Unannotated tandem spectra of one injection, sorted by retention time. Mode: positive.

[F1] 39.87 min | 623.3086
(117.0083, 18) (147.1147, 20) (148.1178, 15) (184.0704, 55) (215.1393, 10) (223.0483, 17) (224.0520, 16) (244.9939, 15) (271.2009, 11) (272.2052, 16) (273.2083, 11) (279.1107, 11) (280.1134, 9) (377.0859, 10) (378.0893, 17) (379.0922, 12) (433.1479, 12) (434.1505, 38) (435.1528, 39) (455.1209, 11) (511.1848, 10) (623.3065, 100)

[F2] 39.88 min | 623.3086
(184.0068, 6) (241.1992, 3) (271.1013, 5) (273.1497, 3) (279.1708, 4) (280.1007, 3) (335.1908, 8) (336.1912, 7) (337.2537, 8) (434.1939, 4) (435.1635, 5) (454.2137, 2) (455.1679, 2) (508.9700, 2) (510.2055, 10) (511.2266, 22) (563.4922, 4) (566.2840, 25) (567.2682, 100) (577.3184, 3) (605.5634, 5) (606.5739, 3)

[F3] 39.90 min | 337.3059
(97.1220, 26) (109.0649, 25) (111.0791, 38) (121.0792, 26) (133.0645, 46) (135.1383, 24) (147.1214, 53) (149.0712, 40) (151.0932, 33) (161.1171, 29) (175.1761, 36) (183.1481, 28) (207.1664, 28) (245.2260, 62) (247.1917, 59) (259.2653, 25) (263.2534, 37) (265.2721, 68) (267.2540, 37) (277.1017, 56) (279.2011, 29) (319.2574, 100)

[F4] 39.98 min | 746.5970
(184.0294, 100) (185.0240, 4) (339.3976, 2) (390.3438, 2) (427.3568, 2) (482.4892, 2) (547.4684, 7) (605.5803, 24) (648.5125, 3) (686.8239, 3) (687.5566, 7) (688.9629, 3) (703.4474, 4) (727.9279, 3) (728.6229, 12) (729.6593, 5)

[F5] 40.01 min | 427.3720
(101.0583, 77) (109.0999, 3) (111.0425, 100) (121.0992, 3) (123.1141, 3) (128.9533, 3) (129.0528, 53) (147.0620, 7) (165.0874, 4) (228.9970, 4) (231.0253, 3) (254.7434, 2) (263.0529, 4) (265.0684, 5) (271.7688, 3) (324.3261, 4) (346.9648, 3)

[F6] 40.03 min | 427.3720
(111.0313, 4) (128.9415, 12) (251.1815, 2) (269.0956, 100) (287.1666, 26) (367.1776, 4) (409.1794, 6) (410.1445, 3)

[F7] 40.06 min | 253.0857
(95.0842, 7) (108.9249, 40) (109.0996, 6) (116.9664, 31) (121.0995, 4) (123.1147, 5) (126.9355, 10) (132.9612, 18) (137.0946, 3) (150.9538, 16) (150.9710, 7) (168.9814, 100) (192.9997, 16) (195.0330, 40) (195.0965, 3) (211.0274, 13) (217.1552, 3) (217.1923, 3) (229.9198, 39) (235.1641, 6) (235.2007, 7) (239.9147, 9)

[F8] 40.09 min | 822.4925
(184.0705, 9) (219.1710, 4) (386.1628, 49) (604.3264, 51) (639.4875, 3) (822.4899, 100)

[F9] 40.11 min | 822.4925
(386.1270, 27) (604.3261, 100) (605.4702, 3) (763.6106, 7) (804.5813, 2)

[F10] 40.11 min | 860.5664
(90.0813, 3) (184.0703, 75) (199.1537, 3) (207.9948, 8) (226.0195, 4) (252.2636, 21) (264.2644, 100) (272.2538, 4) (282.2754, 7) (290.1033, 4) (325.0313, 3) (506.4807, 8) (513.8257, 3) (518.4849, 22) (520.4977, 7) (536.4876, 7) (773.4926, 16)

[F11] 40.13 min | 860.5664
(184.0394, 8) (264.2606, 12) (456.2819, 8) (506.5772, 12) (518.4214, 88) (519.1351, 6) (520.4792, 31) (536.6144, 100) (600.5878, 7) (675.6414, 44) (692.3317, 10) (740.5685, 14) (757.1852, 7) (773.5925, 56) (774.4205, 10) (775.2617, 10) (801.0154, 12) (828.4653, 8) (832.5955, 11) (842.0380, 8) (842.6606, 23) (843.5359, 8)

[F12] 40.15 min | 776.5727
(183.9432, 70) (424.4531, 6) (446.3497, 12) (510.3959, 7) (521.5791, 9) (551.6951, 5) (591.6554, 29) (593.4212, 6) (630.6417, 6) (635.5034, 18) (643.2911, 15) (689.5004, 10) (691.5740, 9) (704.0708, 8) (717.5275, 18) (727.3077, 5) (730.5336, 12) (740.6224, 9) (747.2028, 14) (758.6641, 100) (759.7308, 6) (760.3378, 6)

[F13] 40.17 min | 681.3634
(264.2693, 14) (299.2420, 16) (359.2149, 13) (395.2614, 17) (434.3101, 17) (496.4011, 18) (501.3453, 13) (513.4236, 25) (571.4101, 13) (583.6024, 17) (596.3391, 47) (621.2330, 100) (623.0662, 22) (623.6735, 24) (627.1094, 38) (635.4946, 13) (636.8395, 34) (644.9500, 25) (646.5240, 18) (651.3351, 13) (663.3008, 93) (664.3835, 39)

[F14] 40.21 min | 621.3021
(377.1021, 4) (509.2414, 14) (565.2635, 100) (565.9925, 3) (591.3256, 3)

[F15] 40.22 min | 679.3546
(183.9877, 79) (185.0002, 12) (213.0812, 7) (335.2549, 9) (336.2164, 8) (339.3948, 8) (425.8651, 8) (491.5936, 8) (532.2388, 13) (536.4202, 7) (561.4711, 18) (567.5353, 8) (576.8668, 10) (596.8590, 7) (619.3778, 25) (621.5416, 15) (643.5122, 9) (652.0778, 8) (660.9385, 11) (661.6238, 75) (662.5848, 100) (665.8260, 7)

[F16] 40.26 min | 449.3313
(141.1841, 7) (169.9420, 4) (178.9963, 4) (273.3329, 6) (301.2476, 10) (317.0836, 10) (332.3319, 6) (333.0424, 7) (337.3546, 9) (351.4033, 5) (359.4133, 11) (364.0926, 4) (371.2818, 10) (389.1989, 25) (391.1432, 5) (392.1729, 6) (395.8006, 15) (407.2663, 5) (417.4052, 5) (431.3002, 100) (432.3232, 7) (440.1886, 11)

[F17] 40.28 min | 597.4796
(171.1075, 7) (185.0770, 6) (219.1482, 6) (269.2659, 18) (311.2064, 98) (313.2372, 100) (343.2767, 9) (353.2422, 7) (409.3485, 4) (483.4294, 4) (509.6569, 7) (511.8910, 4) (537.3918, 10) (539.4229, 6) (554.2463, 7) (561.4799, 8) (565.3714, 8) (578.8580, 8) (579.5414, 25) (580.4916, 15) (588.1937, 7) (589.3700, 5)

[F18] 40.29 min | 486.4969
(91.0530, 2) (212.2339, 2) (240.2650, 2) (394.4347, 11) (395.4382, 2) (486.4956, 100)

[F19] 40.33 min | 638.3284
(311.2826, 2) (428.2865, 2) (526.2910, 2) (552.8845, 2) (580.2884, 3) (581.3765, 9) (582.2538, 67) (595.3464, 3) (620.3519, 9) (621.3913, 100)

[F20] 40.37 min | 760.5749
(183.9951, 100) (185.0744, 14) (281.0645, 4) (284.0640, 4) (481.8260, 4) (496.4779, 4) (505.2374, 8) (522.3116, 16) (523.3815, 22) (576.5034, 7) (584.4150, 4) (620.5212, 25) (621.1913, 4) (637.6898, 4) (676.1475, 6) (677.3561, 4) (691.2994, 4) (701.2246, 4) (702.0927, 7) (743.5476, 46) (744.3832, 12) (745.3298, 4)

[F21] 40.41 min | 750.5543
(184.0037, 100) (185.1212, 2) (364.3133, 6) (366.1413, 2) (390.4055, 3) (541.3269, 2) (564.2107, 2) (565.6624, 10) (591.4106, 2) (609.5088, 6) (619.1078, 2) (690.0176, 5) (690.8691, 5) (692.0916, 3) (708.2262, 2) (714.1500, 3) (732.4073, 23) (733.4630, 6) (741.3402, 4)

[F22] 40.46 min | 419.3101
(85.1149, 8) (113.0740, 2) (127.0603, 43) (141.1181, 3) (148.9731, 9) (261.1543, 6) (275.0595, 100) (289.1277, 5) (293.1192, 26) (401.3314, 3)

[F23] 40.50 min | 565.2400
(215.1395, 2) (271.2223, 3) (335.2027, 6) (363.2288, 3) (371.1569, 16) (423.4755, 2) (453.1737, 7) (479.4573, 3) (505.3132, 4) (507.4442, 3) (509.2301, 100) (510.2198, 2) (535.1978, 8) (536.0594, 3) (546.4586, 7) (547.5072, 14) (548.3425, 9) (556.8047, 3)

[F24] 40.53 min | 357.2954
(95.0843, 5) (115.0373, 47) (209.9113, 6) (222.1589, 3) (227.9221, 93) (229.0238, 3) (237.9173, 22) (251.1848, 3) (265.9361, 6) (267.9639, 29) (276.8120, 22) (279.9505, 5) (286.8069, 9) (287.0036, 13) (296.2910, 4) (298.8419, 4) (316.8535, 100) (317.8571, 5) (326.8492, 22) (339.2368, 3) (339.3423, 6)

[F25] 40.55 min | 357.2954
(114.9607, 30) (132.9982, 16) (208.9315, 2) (213.1497, 3) (227.0545, 12) (245.0921, 100) (295.1930, 2) (297.1285, 3) (299.1607, 4) (307.2730, 2) (311.2946, 2) (312.8698, 3) (316.0362, 2) (325.3259, 4) (330.8270, 2) (339.1692, 22) (340.1802, 9)

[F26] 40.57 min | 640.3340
(280.3020, 23) (310.0756, 17) (336.1856, 15) (339.3456, 18) (340.2470, 21) (347.3516, 15) (458.0273, 36) (492.5340, 15) (520.3328, 25) (542.3515, 25) (552.7275, 15) (559.2931, 24) (578.0355, 16) (580.2593, 33) (582.4285, 55) (584.3344, 100) (586.4376, 29) (604.7886, 17) (605.4420, 23) (622.4755, 95) (623.4759, 74) (624.1768, 37)

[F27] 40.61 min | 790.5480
(184.0222, 28) (433.1862, 5) (464.2260, 5) (503.3640, 4) (520.6903, 6) (521.3010, 6) (536.3124, 7) (589.8711, 7) (605.6926, 100) (632.5263, 6) (636.4540, 5) (639.4266, 5) (649.5421, 6) (666.7751, 5) (716.5991, 7) (728.9073, 4) (731.5656, 15) (740.8953, 6) (758.6322, 7) (772.7422, 38) (773.6832, 16) (776.7389, 5)

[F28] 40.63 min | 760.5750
(184.0231, 100) (281.0312, 2) (496.3406, 2) (504.4154, 3) (505.2279, 4) (522.3900, 26) (575.6136, 6) (619.6601, 10) (700.5753, 2) (701.5068, 2) (742.5724, 29) (743.4557, 6)

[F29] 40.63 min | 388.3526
(105.0685, 29) (122.0947, 55) (388.3519, 100)

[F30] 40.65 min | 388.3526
(105.0141, 56) (122.0659, 100) (328.0126, 3) (330.3134, 3) (332.1889, 2) (352.2209, 4) (370.2454, 10) (371.1959, 50)

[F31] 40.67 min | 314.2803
(90.0825, 11) (116.0247, 7) (156.0970, 6) (170.2020, 7) (187.1046, 16) (202.1711, 6) (205.0650, 9) (206.0456, 32) (206.9493, 9) (216.0988, 7) (222.0482, 6) (228.2580, 6) (240.1390, 23) (252.1758, 8) (255.3051, 9) (256.1266, 7) (268.2427, 9) (272.0683, 9) (278.1861, 14) (279.1529, 15) (296.1538, 72) (297.2046, 100)

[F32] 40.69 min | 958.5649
(227.0956, 23) (464.5170, 21) (590.3275, 30) (619.4368, 23) (646.3982, 18) (682.2975, 21) (698.8622, 34) (723.3483, 19) (796.7261, 32) (838.8506, 29) (840.5747, 19) (857.6949, 59) (871.4790, 60) (873.5527, 90) (899.2948, 43) (900.4512, 31) (904.3629, 18) (915.0892, 34) (922.2395, 47) (926.8921, 18) (940.5565, 83) (941.4175, 100)

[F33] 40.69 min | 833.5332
(101.9915, 3) (103.9699, 3) (132.0695, 3) (172.1819, 3) (184.0706, 100) (185.0739, 12) (198.1091, 3) (326.1626, 3) (415.4577, 3) (552.9271, 3) (682.0533, 3) (746.4687, 27)

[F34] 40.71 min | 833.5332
(183.9621, 12) (355.1573, 11) (356.0976, 10) (390.0703, 7) (465.3383, 7) (481.2651, 9) (503.2387, 9) (521.1943, 10) (574.1495, 10) (648.6468, 11) (656.3605, 13) (710.2009, 17) (714.6349, 16) (715.9392, 12) (746.5479, 46) (748.6615, 12) (773.3690, 13) (774.3904, 12) (783.6616, 8) (797.8074, 16) (815.6786, 23) (833.5339, 100)

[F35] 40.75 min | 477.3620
(137.1012, 5) (250.8005, 11) (255.1472, 4) (261.0339, 7) (281.2140, 5) (316.2577, 5) (337.1559, 5) (347.0540, 7) (357.1664, 11) (362.1405, 5) (387.2558, 6) (415.2798, 6) (417.2115, 32) (419.3075, 14) (431.4488, 9) (433.5244, 7) (441.3342, 8) (450.5258, 5) (459.2513, 59) (460.3349, 100) (460.9818, 8) (469.0165, 5)

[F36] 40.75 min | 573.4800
(93.0686, 25) (95.0843, 64) (97.0999, 22) (107.0840, 23) (109.0996, 38) (111.0787, 6) (111.1153, 11) (121.0994, 45) (123.1151, 32) (133.0994, 10) (135.1148, 36) (137.1305, 16) (147.1146, 8) (149.1302, 15) (161.1303, 9) (163.1461, 10) (175.1456, 8) (219.2070, 11) (237.2177, 22) (245.2241, 6) (263.2330, 18) (573.4791, 100)

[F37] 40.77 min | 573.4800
(145.0374, 9) (149.1127, 9) (163.1258, 23) (201.2221, 9) (219.0590, 13) (227.1758, 12) (237.1975, 72) (245.2855, 18) (263.1534, 56) (264.2536, 14) (293.3052, 15) (299.2631, 11) (311.2586, 42) (313.3145, 15) (319.2169, 100) (499.4810, 40) (513.0452, 17) (515.4719, 18) (517.4977, 21) (529.1615, 14) (555.3828, 36) (556.3766, 30)

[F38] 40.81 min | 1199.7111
(336.0418, 9) (337.3785, 3) (755.5955, 2) (787.5404, 3) (834.5564, 2) (885.5684, 17) (886.6958, 36) (925.7588, 6) (927.8879, 3) (971.5908, 2) (1002.7625, 3) (1055.7172, 3) (1115.0399, 3) (1125.7798, 6) (1126.6681, 3) (1146.5408, 2) (1150.8022, 4) (1181.7327, 100) (1182.5702, 6) (1183.7858, 4)

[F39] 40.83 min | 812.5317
(184.0273, 8) (207.9043, 100) (356.2947, 5) (454.2619, 6) (556.3007, 5) (587.2074, 5) (605.5825, 70) (627.5878, 40) (645.5665, 13) (647.3550, 5) (685.1758, 4) (714.6730, 40) (715.8942, 5) (725.4949, 49) (726.1235, 7) (753.6082, 21) (754.4272, 5) (756.4672, 30) (762.8254, 9) (784.6335, 6) (794.5337, 17) (795.6536, 9)

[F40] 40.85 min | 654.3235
(175.2164, 4) (283.3454, 6) (443.2524, 5) (447.0686, 6) (448.2006, 8) (501.4862, 4) (509.5121, 3) (513.4921, 4) (528.2483, 7) (531.6396, 3) (549.5477, 17) (555.7160, 3) (569.0972, 4) (576.7111, 4) (595.0128, 4) (596.2405, 10) (598.2430, 11) (605.3416, 4) (619.5865, 4) (626.3923, 4) (636.4680, 26) (637.3583, 100)

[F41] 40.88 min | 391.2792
(71.0956, 6) (113.0180, 30) (148.9692, 78) (166.9295, 18) (261.1343, 20) (279.1204, 100) (373.2681, 5)

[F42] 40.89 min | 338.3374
(111.1253, 1) (125.1406, 1) (184.2157, 1) (198.2138, 1) (212.1303, 1) (226.2395, 1) (240.2535, 1) (254.1917, 1) (268.2574, 1) (282.3536, 1) (303.2429, 12) (320.2829, 3) (321.2796, 22) (338.3329, 100)

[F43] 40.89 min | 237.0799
(116.9665, 81) (134.9767, 10) (152.9871, 3) (195.0332, 100) (237.0800, 7)

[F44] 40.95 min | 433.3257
(98.9828, 100) (208.9499, 26) (210.9467, 35) (212.9434, 4) (320.9141, 7) (322.9117, 4)

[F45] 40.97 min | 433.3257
(141.1535, 3) (208.9998, 8) (210.9814, 11) (293.1609, 5) (318.9155, 13) (320.8879, 100) (321.9445, 3) (322.8792, 67) (377.2162, 3) (415.4429, 7) (416.2995, 5)

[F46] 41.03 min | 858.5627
(183.9934, 78) (410.2197, 11) (419.2426, 11) (455.2702, 10) (465.3363, 20) (598.3910, 11) (673.6866, 69) (675.6646, 21) (743.6322, 12) (750.1097, 11) (770.3655, 13) (771.5485, 100) (773.7101, 34) (776.7379, 13) (798.6968, 11) (799.5806, 24) (801.5297, 17) (814.3837, 12) (826.6384, 27) (829.3667, 11) (840.5024, 41) (841.5741, 28)

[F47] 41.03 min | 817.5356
(107.0570, 5) (112.9802, 4) (120.9643, 24) (123.9176, 4) (131.8493, 4) (184.0704, 100) (185.0742, 12) (257.7972, 5) (259.9850, 5) (264.2643, 7) (313.2686, 46) (324.0795, 4) (328.8511, 5) (374.0791, 5) (385.2672, 30) (407.2485, 34) (433.2246, 28) (505.2229, 38) (619.5131, 4)

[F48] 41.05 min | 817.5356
(184.1406, 10) (264.2708, 4) (407.3492, 12) (431.1066, 5) (433.2994, 36) (459.2030, 5) (474.7232, 6) (479.1987, 5) (505.3299, 100) (623.5977, 5) (643.3788, 6) (661.2587, 11) (663.5177, 5) (665.5500, 4) (732.5822, 4) (744.5211, 4) (757.3715, 6) (758.4807, 14) (785.6541, 4) (799.5493, 27) (800.6110, 20) (802.6566, 4)

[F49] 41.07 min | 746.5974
(183.9827, 100) (184.9419, 3) (339.1781, 2) (364.3212, 3) (390.3987, 2) (547.3706, 5) (594.3129, 2) (605.6217, 25) (661.2734, 3) (686.4020, 3) (687.6042, 6) (703.6855, 3) (711.3127, 2) (726.5941, 2) (727.8567, 4) (728.8955, 16) (729.7531, 5)

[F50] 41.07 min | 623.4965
(91.0531, 9) (93.0687, 8) (95.0844, 14) (105.0685, 6) (107.0843, 4) (109.0997, 7) (119.0840, 8) (121.0991, 6) (133.0994, 9) (147.1146, 9) (149.1303, 4) (184.0706, 100) (185.0743, 17) (223.0479, 4) (272.2043, 5) (273.2086, 4) (337.2685, 7) (433.1496, 4) (434.1502, 9) (435.1537, 12) (511.1864, 6) (623.4955, 8)

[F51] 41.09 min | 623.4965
(145.0472, 3) (184.0812, 14) (185.1403, 4) (203.1814, 5) (242.1472, 4) (263.2867, 3) (269.2117, 9) (271.3051, 4) (319.2451, 3) (335.2767, 4) (336.2126, 5) (337.2423, 100) (339.3575, 18) (435.4128, 6) (510.2614, 11) (511.2017, 25) (538.9606, 3) (563.4452, 5) (566.3810, 15) (567.2791, 66) (579.3436, 7) (605.5949, 6)

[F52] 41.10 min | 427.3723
(99.1153, 2) (101.0583, 50) (111.0425, 100) (129.0528, 57) (147.0632, 4) (165.0890, 8) (188.9374, 2) (269.2055, 2) (324.3261, 2) (357.2166, 2)

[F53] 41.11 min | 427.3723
(111.0504, 3) (128.9633, 12) (141.0469, 2) (239.2888, 3) (269.1483, 100) (287.1812, 27) (367.2976, 2) (409.3054, 11) (410.3034, 5)

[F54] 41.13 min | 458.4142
(156.1361, 6) (174.1465, 37) (325.3058, 100) (440.4038, 5) (458.4142, 98)

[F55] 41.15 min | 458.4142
(174.1019, 11) (325.2797, 100) (326.3250, 5) (440.4371, 6) (441.3623, 7)

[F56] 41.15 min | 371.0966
(116.9664, 12) (118.9818, 2) (159.0129, 3) (192.8947, 2) (195.0331, 100) (266.9955, 5) (268.9460, 7) (285.0054, 31) (310.9920, 9) (329.0023, 10) (353.0394, 4) (355.0648, 39)

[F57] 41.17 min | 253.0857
(95.0844, 7) (98.9822, 5) (108.9249, 65) (109.0997, 9) (116.9663, 54) (123.1138, 6) (126.9351, 12) (132.9612, 19) (150.9536, 16) (150.9710, 7) (168.9813, 100) (192.9989, 16) (195.0329, 35) (196.1660, 7) (207.2066, 6) (211.0288, 6) (217.1915, 6) (229.9198, 62) (235.1415, 5) (235.1613, 6) (235.2010, 6) (239.9152, 12)

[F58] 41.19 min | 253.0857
(99.0659, 3) (133.0875, 2) (139.1345, 4) (141.0625, 3) (143.1848, 2) (169.0913, 2) (171.1888, 2) (175.0365, 3) (176.9807, 2) (192.9954, 28) (195.0098, 100) (196.0803, 2) (197.2314, 3) (210.9657, 65) (211.9965, 2) (217.2226, 17) (235.1873, 67) (236.1172, 6)

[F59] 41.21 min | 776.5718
(184.0229, 42) (265.2269, 3) (513.2657, 2) (522.5612, 3) (591.5953, 13) (628.3680, 3) (635.5656, 4) (652.7217, 3) (691.5326, 2) (694.5563, 3) (716.6801, 2) (733.3307, 5) (740.5569, 3) (756.6388, 5) (758.5862, 100) (759.6122, 4) (776.5623, 34)

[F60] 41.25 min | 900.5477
(287.1315, 16) (584.6375, 11) (641.2705, 19) (646.2688, 20) (715.8950, 14) (739.7252, 10) (745.9839, 24) (780.6621, 23) (789.5121, 22) (813.3748, 19) (815.5519, 100) (825.6566, 10) (837.5908, 11) (840.4850, 32) (841.6521, 32) (842.7554, 29) (843.4949, 13) (868.8367, 34) (879.0347, 16) (881.9056, 17) (882.7488, 46) (883.8019, 23)

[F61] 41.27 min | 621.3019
(121.0998, 1) (147.1147, 3) (159.0781, 3) (193.0382, 3) (213.1603, 3) (215.1398, 10) (223.0486, 10) (241.1916, 2) (243.1709, 3) (244.9941, 2) (271.2017, 20) (279.1106, 16) (295.1059, 2) (321.0238, 2) (335.1724, 12) (377.0862, 4) (397.0547, 2) (433.1479, 24) (453.1163, 14) (509.1776, 27) (565.2412, 4) (621.3011, 100)

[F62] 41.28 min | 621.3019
(215.1589, 3) (241.1728, 7) (271.2740, 13) (279.0768, 5) (335.1760, 18) (433.1604, 10) (453.1876, 4) (509.2041, 36) (565.3293, 100)

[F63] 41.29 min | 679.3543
(101.9728, 3) (102.9496, 3) (107.1478, 3) (124.9971, 3) (133.0850, 4) (184.0706, 100) (185.0741, 22) (186.0746, 11) (222.8706, 3) (225.9754, 3) (255.8351, 3) (310.7245, 3) (615.6957, 3) (619.2484, 3) (662.3842, 3)

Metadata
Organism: Homo sapiens
Acquired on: LTQ Orbitrap Velos
Study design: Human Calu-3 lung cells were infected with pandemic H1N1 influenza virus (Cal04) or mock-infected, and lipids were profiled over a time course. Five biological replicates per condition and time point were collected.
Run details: strain: Calu-3; extract: MPLEx chloroform/methanol, organic phase (lipids); treatment: pandemic H1N1 influenza virus (Cal04); time: 36 h; material: cultured lung cells, lipid extract; method: lipidomics LC-MS/MS, positive mode, C18 column, LTQ Orbitrap Velos
Dataset: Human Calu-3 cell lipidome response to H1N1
